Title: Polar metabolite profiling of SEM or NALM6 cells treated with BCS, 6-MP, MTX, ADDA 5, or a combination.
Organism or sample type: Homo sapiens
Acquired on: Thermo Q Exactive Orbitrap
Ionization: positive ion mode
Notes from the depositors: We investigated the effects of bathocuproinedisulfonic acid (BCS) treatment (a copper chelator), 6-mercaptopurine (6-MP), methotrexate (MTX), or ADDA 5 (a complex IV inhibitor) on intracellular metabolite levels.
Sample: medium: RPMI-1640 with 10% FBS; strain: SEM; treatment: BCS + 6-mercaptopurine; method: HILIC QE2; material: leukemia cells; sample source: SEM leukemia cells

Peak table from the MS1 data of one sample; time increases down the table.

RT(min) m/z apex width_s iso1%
1.25 193.043 1.5e5 47 -
1.27 202.109 1.6e6 126 -
1.27 231.135 5.9e5 38 -
1.27 235.130 2.7e5 41 -
1.27 179.112 2.5e5 36 -
1.27 218.140 2.0e5 17 -
1.27 270.146 1.9e5 18 -
1.27 288.156 1.9e5 14 -
1.27 203.104 1.9e5 42 -
1.27 146.071 1.7e5 39 -
1.27 234.098 1.7e5 36 -
1.27 139.123 1.4e5 48 -
1.27 198.099 1.4e5 30 -
1.30 190.109 1.7e6 38 9
1.30 192.124 1.5e6 20 -
1.30 150.103 1.0e6 41 -
1.30 208.119 7.5e5 39 11
1.30 194.140 7.3e5 35 -
1.30 177.114 7.3e5 41 -
1.30 206.140 5.4e5 18 -
1.30 217.120 4.7e5 47 -
1.30 193.108 4.6e5 39 -
1.30 249.146 3.7e5 11 -
1.30 179.129 3.7e5 42 -
1.30 224.114 3.6e5 9 -
1.30 247.130 3.6e5 8 -
1.30 210.135 3.5e5 45 -
1.30 222.135 3.4e5 41 -
1.30 209.103 3.2e5 8 -
1.30 210.099 3.1e5 8 -
1.30 154.061 3.0e5 8 -
1.30 205.120 2.7e5 33 -
1.30 103.050 2.7e5 8 -
1.30 238.130 2.6e5 8 -
1.30 145.097 2.6e5 6 -
1.30 261.146 2.5e5 14 -
1.30 187.098 2.4e5 18 -
1.30 211.119 2.4e5 18 -
1.30 191.129 2.2e5 46 -
1.30 199.083 2.2e5 15 -
1.30 232.119 2.1e5 15 -
1.30 139.050 2.1e5 27 -
1.30 277.140 2.0e5 17 -
1.30 272.161 2.0e5 32 -
1.30 245.114 1.9e5 14 -
1.30 259.130 1.9e5 33 -
1.30 153.066 1.9e5 15 -
1.30 207.135 1.8e5 20 -
1.30 178.098 1.6e5 39 -
1.30 274.141 1.5e5 20 -
1.30 265.140 1.5e5 29 -
1.30 241.120 1.5e5 26 -
1.30 147.079 1.4e5 27 -
1.30 414.005 1.4e5 15 -
1.30 237.146 1.4e5 12 -
1.32 107.060 1.3e6 9 -
1.35 152.034 2.2e5 102 -
1.35 173.082 1.6e5 32 -
1.37 120.066 3.9e5 24 -
1.42 124.102 2.2e5 26 -
1.45 243.135 3.7e5 48 -
1.45 177.077 2.7e5 47 -
1.45 221.114 1.5e5 41 -
1.47 206.104 5.9e5 39 -
1.47 168.113 4.0e5 41 -
1.47 218.104 2.7e5 51 -
1.47 182.190 2.7e5 21 -
1.47 380.167 2.5e5 9 -
1.47 213.098 2.5e5 47 -
1.47 143.082 2.4e5 28 -
1.47 181.072 2.3e5 24 -
1.47 184.108 2.3e5 8 -
1.47 161.096 2.0e5 21 -
1.47 212.114 1.9e5 15 -
1.47 133.062 1.8e5 57 -
1.47 249.109 1.5e5 33 -
1.47 164.067 1.5e5 36 -
1.47 70.065 1.5e5 26 -
1.50 161.082 1.8e6 104 -
1.50 135.080 3.2e5 12 -
1.52 82.053 1.3e6 14 -
1.52 86.084 6.9e5 12 -
1.52 163.112 1.5e5 39 -
1.57 124.051 1.1e6 23 -
1.57 142.061 6.1e5 30 -
1.57 170.092 5.6e5 12 -
1.57 141.077 4.8e5 21 -
1.57 75.055 4.7e5 23 -
1.57 131.082 4.2e5 12 -
1.57 185.103 3.9e5 18 -
1.57 90.055 3.4e5 21 -
1.57 168.077 3.0e5 18 -
1.57 180.088 2.8e5 9 -
1.57 127.050 2.7e5 49 -
1.57 169.072 2.7e5 15 -
1.57 157.108 2.1e5 28 -
1.57 223.119 1.9e5 35 -
1.57 180.077 1.6e5 35 -
1.57 250.130 1.6e5 36 -
1.57 205.128 1.6e5 50 -
1.57 162.066 1.5e5 42 -
1.57 240.109 1.5e5 35 -
1.57 211.083 1.5e5 30 -
1.57 225.098 1.5e5 30 -
1.57 350.157 1.5e5 11 -
1.57 174.087 1.5e5 15 -
1.60 101.035 1.7e6 17 -
1.60 115.050 1.6e6 15 -
1.60 76.039 1.6e6 15 -
1.60 119.082 1.4e6 18 -
1.60 87.055 1.2e6 21 -
1.60 100.087 1.0e6 15 -
1.60 74.060 9.9e5 20 -
1.60 97.063 9.4e5 12 -
1.60 115.087 9.4e5 20 -
1.60 117.066 7.8e5 20 -
1.60 158.092 7.7e5 23 -
1.60 99.092 7.6e5 15 -
1.60 99.068 6.8e5 12 -
1.60 96.056 6.6e5 27 -
1.60 100.051 3.6e5 17 -
1.60 150.086 3.6e5 22 -
1.60 86.073 2.7e5 14 -
1.60 236.114 2.2e5 18 -
1.60 171.088 2.0e5 18 -
1.60 102.091 1.5e5 24 -
1.62 196.119 1.6e6 124 -
1.62 180.096 5.0e5 126 -
1.62 124.094 4.4e5 25 -
1.62 124.073 2.5e5 15 -
1.65 178.123 1.3e6 18 -
1.65 280.136 1.1e6 9 -
1.65 296.131 8.0e5 20 -
1.65 460.203 3.8e5 11 -
1.65 198.185 1.5e5 14 -
1.67 154.990 4.0e5 8 -
1.67 172.108 1.8e5 42 -
1.67 377.166 1.6e5 9 -
1.70 838.558 7.0e5 10 40
1.70 836.541 5.6e5 10 -
1.70 577.518 3.6e5 10 -
1.70 814.557 3.5e5 13 -
1.70 85.078 2.4e5 13 -
1.70 113.090 2.4e5 33 -
1.72 887.563 7.5e5 13 -
1.72 99.068 6.6e5 15 -
1.72 812.543 5.3e5 10 51
1.72 98.068 3.4e5 36 -
1.72 605.549 2.7e5 15 -
1.72 789.546 2.3e5 9 -
1.72 94.053 1.5e5 19 -
1.72 112.063 1.4e5 23 -
1.75 104.071 2.4e5 8 -
1.77 108.068 1.8e5 22 -
1.80 107.060 1.7e6 7 -
1.80 905.593 1.7e6 10 36
1.80 627.534 1.6e6 12 43
1.80 750.540 1.2e6 7 44
1.80 87.055 1.2e6 9 -
1.80 119.082 1.1e6 9 -
1.80 99.092 8.6e5 7 -
1.80 663.453 7.5e5 6 50
1.80 674.286 6.3e5 9 -
1.80 902.574 6.0e5 10 -
1.80 96.068 5.7e5 21 -
1.80 902.393 5.3e5 9 59
1.80 840.572 4.8e5 10 -
1.80 84.044 4.6e5 15 -
1.80 888.566 4.6e5 10 -
1.80 654.332 4.4e5 7 -
1.80 762.526 3.9e5 10 -
1.80 105.045 3.4e5 24 -
1.80 885.367 3.3e5 9 -
1.80 680.478 3.3e5 15 -
1.80 625.518 2.9e5 7 -
1.80 837.545 2.9e5 9 -
1.80 781.591 2.4e5 21 -
1.80 918.371 2.0e5 7 -
1.80 518.369 2.0e5 7 -
1.80 880.587 1.8e5 7 -
1.80 882.601 1.6e5 13 -
1.82 780.552 1.8e6 6 55
1.82 772.583 1.6e6 9 43
1.82 744.553 1.5e6 9 51
1.82 830.568 1.4e6 6 55
1.82 84.509 1.3e6 6 -
1.82 856.583 1.3e6 7 59
1.82 814.629 1.2e6 7 37
1.82 774.598 1.2e6 6 46
1.82 756.551 1.2e6 15 42
1.82 792.589 1.2e6 6 54
1.82 858.598 1.1e6 7 49
1.82 744.589 1.0e6 9 54
1.82 707.540 9.5e5 15 22
1.82 854.568 9.1e5 7 48
1.82 704.523 8.3e5 7 -
1.82 794.567 8.1e5 7 40
1.82 87.399 7.9e5 7 -
1.82 772.619 7.9e5 6 63
1.82 718.537 7.4e5 6 41
1.82 796.582 6.8e5 7 58
1.82 774.634 6.5e5 6 -
1.82 84.620 6.1e5 7 -
1.82 716.557 6.0e5 6 50
1.82 538.520 5.9e5 7 47
1.82 700.571 5.7e5 9 -
1.82 90.066 5.5e5 7 -
1.82 89.842 5.5e5 6 -
1.82 81.394 5.1e5 6 -
1.82 740.521 5.1e5 10 -
1.82 860.612 5.0e5 9 -
1.82 822.635 4.8e5 6 46
1.82 86.951 4.6e5 6 -
1.82 820.619 4.6e5 7 -
1.82 754.535 4.2e5 7 -
1.82 520.509 4.1e5 15 -
1.82 125.000 4.0e5 9 -
1.82 84.507 3.9e5 9 -
1.82 720.551 3.8e5 7 -
1.82 778.572 3.7e5 10 -
1.82 804.551 3.7e5 12 -
1.82 87.623 3.5e5 9 -
1.82 800.614 3.4e5 7 -
1.82 87.511 3.3e5 6 -
1.82 89.953 2.9e5 7 -
1.82 385.273 2.8e5 25 -
1.82 748.523 2.6e5 9 -
1.82 87.398 2.6e5 10 -
1.82 716.521 2.5e5 19 -
1.82 80.049 2.5e5 33 -
1.82 312.326 2.3e5 16 -
1.82 84.396 2.2e5 16 -
1.82 824.615 2.0e5 12 -
1.82 84.619 2.0e5 22 -
1.82 742.573 2.0e5 16 -
1.82 89.841 1.8e5 18 -
1.82 85.394 1.8e5 6 -
1.82 738.542 1.4e5 10 -
1.85 675.674 6.1e5 6 41
1.85 742.535 3.0e5 21 -
1.90 124.083 1.8e6 15 -
1.90 72.068 9.6e5 25 -
1.90 446.992 3.4e5 9 -
1.90 98.075 3.1e5 10 -
1.90 312.101 2.3e5 10 -
1.90 284.070 1.6e5 9 -
1.92 474.009 1.6e6 15 19
1.92 352.160 5.0e5 13 -
1.92 354.336 4.1e5 21 -
1.92 130.050 1.5e5 13 -
1.95 406.999 4.1e5 13 -
1.95 193.122 2.4e5 15 -
1.95 153.066 1.8e5 10 -
1.97 339.345 1.8e6 15 -
1.97 239.128 1.5e6 10 18
1.97 441.126 1.5e6 7 30
1.97 475.087 1.2e6 6 -
1.97 369.351 1.1e6 18 30
1.97 163.075 9.3e5 19 -
1.97 701.557 9.1e5 16 33
1.97 336.326 8.5e5 19 33
1.97 352.320 7.8e5 19 -
1.97 862.624 7.2e5 13 53
1.97 421.317 6.9e5 10 -
1.97 449.348 6.1e5 13 -
1.97 399.250 5.9e5 6 -
1.97 813.682 5.8e5 24 47
1.97 780.588 5.7e5 10 -
1.97 384.771 5.5e5 13 -
1.97 209.117 5.3e5 15 -
1.97 453.368 5.0e5 12 -
1.97 237.112 4.9e5 9 -
1.97 327.008 4.8e5 12 -
1.97 477.084 4.6e5 18 -
1.97 329.005 4.6e5 13 -
1.97 530.288 4.4e5 7 -
1.97 221.117 4.4e5 9 -
1.97 800.614 4.2e5 10 -
1.97 255.122 4.0e5 16 -
1.97 401.341 3.8e5 13 -
1.97 705.525 3.7e5 22 -
1.97 692.557 3.7e5 24 -
1.97 387.192 3.2e5 10 -
1.97 78.174 3.2e5 32 -
1.97 776.579 3.1e5 19 -
1.97 501.115 3.0e5 12 -
1.97 822.598 2.9e5 19 -
1.97 392.254 2.8e5 18 -
1.97 275.112 2.8e5 7 -
1.97 572.334 2.8e5 13 -
1.97 293.174 2.7e5 15 -
1.97 775.638 2.6e5 18 -
1.97 680.521 2.5e5 21 -
1.97 650.438 2.4e5 12 -
1.97 824.649 2.3e5 21 -
1.97 306.125 2.2e5 7 -
1.97 334.310 2.1e5 12 -
1.97 124.040 1.6e5 22 -
1.99 315.122 1.1e6 9 -
1.99 332.149 5.5e5 18 -
1.99 295.190 3.1e5 16 -
1.99 105.033 1.5e5 18 -
2.02 101.060 2.7e5 18 -
2.02 167.112 2.2e5 9 -
2.02 235.130 1.9e5 15 -
2.02 255.159 1.8e5 6 -
2.02 200.093 1.8e5 16 -
2.04 76.039 1.4e6 18 -
2.04 266.075 6.9e5 10 -
2.04 544.340 6.6e5 10 -
2.04 309.227 6.0e5 13 -
2.04 193.159 5.8e5 21 -
2.04 254.211 4.8e5 12 -
2.04 192.138 3.7e5 21 -
2.04 675.541 3.5e5 24 -
2.04 175.148 3.4e5 28 -
2.04 818.604 3.1e5 21 -
2.04 726.536 3.0e5 19 -
2.04 771.569 2.5e5 21 -
2.04 288.253 2.5e5 10 -
2.04 502.293 2.2e5 15 -
2.07 107.060 1.5e6 9 -
2.07 100.087 1.0e6 9 -
2.07 522.356 9.8e5 16 28
2.07 99.068 6.0e5 10 -
2.07 108.056 4.1e5 12 -
2.07 378.987 3.6e5 12 -
2.07 211.169 3.1e5 28 -
2.07 731.605 2.4e5 10 -
2.07 133.101 2.3e5 15 -
2.07 217.107 2.1e5 19 -
2.07 487.100 2.0e5 9 -
2.07 154.117 2.0e5 13 -
2.07 167.107 2.0e5 15 -
2.07 126.087 1.7e5 19 -
2.09 163.133 3.8e5 21 -
2.12 496.340 1.5e6 15 30
2.12 118.065 9.1e5 9 -
2.12 251.185 9.0e5 13 -
2.12 318.054 8.8e5 7 -
2.12 357.087 7.3e5 7 -
2.12 114.037 7.0e5 12 -
2.12 243.183 6.0e5 16 -
2.12 296.131 5.8e5 31 -
2.12 250.063 5.0e5 10 -
2.12 356.014 4.5e5 10 -
2.12 214.180 4.2e5 27 -
2.12 124.096 4.2e5 18 -
2.12 663.453 3.5e5 28 -
2.12 380.164 3.4e5 22 -
2.12 473.083 3.0e5 15 -
2.12 295.211 3.0e5 13 -
2.12 242.175 2.9e5 12 -
2.12 91.054 2.9e5 15 -
2.12 240.196 2.8e5 12 -
2.12 520.334 2.7e5 10 -
2.12 225.196 2.6e5 16 -
2.12 307.111 2.6e5 10 -
2.12 403.124 2.4e5 9 -
2.12 251.200 2.1e5 15 -
2.12 494.324 2.0e5 9 -
2.12 161.096 2.0e5 12 -
2.12 306.264 1.6e5 12 -
2.14 180.175 1.5e6 12 -
2.14 208.170 5.9e5 13 -
2.14 309.126 5.9e5 12 -
2.14 163.148 5.5e5 12 -
2.14 209.154 4.4e5 21 -
2.14 266.172 4.0e5 7 -
2.14 432.280 3.9e5 10 -
2.14 135.080 2.9e5 25 -
2.14 476.307 2.6e5 7 -
2.14 173.133 2.4e5 7 -
2.14 227.164 2.2e5 9 -
2.14 102.091 1.9e5 13 -
2.14 174.090 1.9e5 19 -
2.14 195.138 1.7e5 19 -
2.17 216.196 5.8e5 12 -
2.17 237.170 4.7e5 7 -
2.17 117.091 2.2e5 15 -
2.17 277.200 2.1e5 9 -
2.22 380.036 1.4e6 13 16
2.22 470.068 1.2e6 6 -
2.22 124.112 3.1e5 9 -
2.22 147.092 1.8e5 28 -
2.22 312.101 1.7e5 7 -
2.22 133.079 1.7e5 43 -
2.24 122.096 1.5e6 15 12
2.24 269.099 9.6e5 25 -
2.24 344.227 8.5e5 10 -
2.24 193.144 6.9e5 9 -
2.24 280.136 6.9e5 22 -
2.24 388.254 6.9e5 9 -
2.24 420.331 6.0e5 31 -
2.24 330.054 4.8e5 9 -
2.24 236.047 3.7e5 7 -
2.24 343.295 3.2e5 15 -
2.24 90.066 2.9e5 24 -
2.24 136.112 2.7e5 16 -
2.24 150.128 2.4e5 18 -
